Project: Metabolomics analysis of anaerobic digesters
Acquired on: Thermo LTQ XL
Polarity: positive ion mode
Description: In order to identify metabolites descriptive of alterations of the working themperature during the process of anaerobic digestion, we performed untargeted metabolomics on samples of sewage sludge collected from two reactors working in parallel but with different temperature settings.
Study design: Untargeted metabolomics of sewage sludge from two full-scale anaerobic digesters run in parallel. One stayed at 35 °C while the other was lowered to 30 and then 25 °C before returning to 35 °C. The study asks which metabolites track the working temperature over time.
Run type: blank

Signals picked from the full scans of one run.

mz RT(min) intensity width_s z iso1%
59.060 0.08 2.3e5 5 - -
81.520 0.09 9.3e3 5 - -
164.110 0.11 2.7e5 5 - -
286.108 0.11 1.4e4 6 - -
59.060 0.16 2.3e5 11 - -
81.988 0.17 3.0e4 8 - -
74.097 0.23 1.4e4 6 - -
64.015 0.30 1.2e5 11 - -
120.966 0.30 1.9e4 16 - -
101.071 0.30 9.9e3 6 - -
268.098 0.30 9.8e3 9 - -
286.105 0.33 9.4e3 8 - -
101.070 0.34 1.9e4 8 - -
112.895 0.36 4.7e4 27 - -
81.988 0.37 2.6e4 29 - -
164.110 0.41 3.2e5 8 1 3
59.060 0.41 2.3e5 8 - -
114.091 0.42 1.3e4 20 - -
96.921 0.42 9.7e3 15 - -
139.914 0.44 1.8e4 7 - -
83.060 0.44 1.2e4 14 - -
136.061 0.47 9.9e3 9 - -
423.994 0.47 9.1e3 31 - -
59.060 0.48 2.4e5 7 - -
325.073 0.50 1.9e4 17 - -
326.064 0.52 1.0e4 18 - -
251.046 0.56 5.3e4 4 - -
127.111 0.56 2.6e4 4 - -
443.218 0.56 1.3e4 6 - -
429.240 0.56 9.5e3 6 - -
371.101 0.58 1.3e4 5 - -
101.070 0.61 1.3e4 16 - -
83.060 0.62 1.3e4 10 - -
146.980 0.64 2.1e4 13 - -
325.072 0.64 1.9e4 10 - -
144.982 0.67 4.5e4 18 - -
104.992 0.67 1.7e4 14 - -
286.108 0.67 1.2e4 17 - -
326.067 0.69 1.8e4 43 - -
363.310 0.73 1.4e4 5 - -
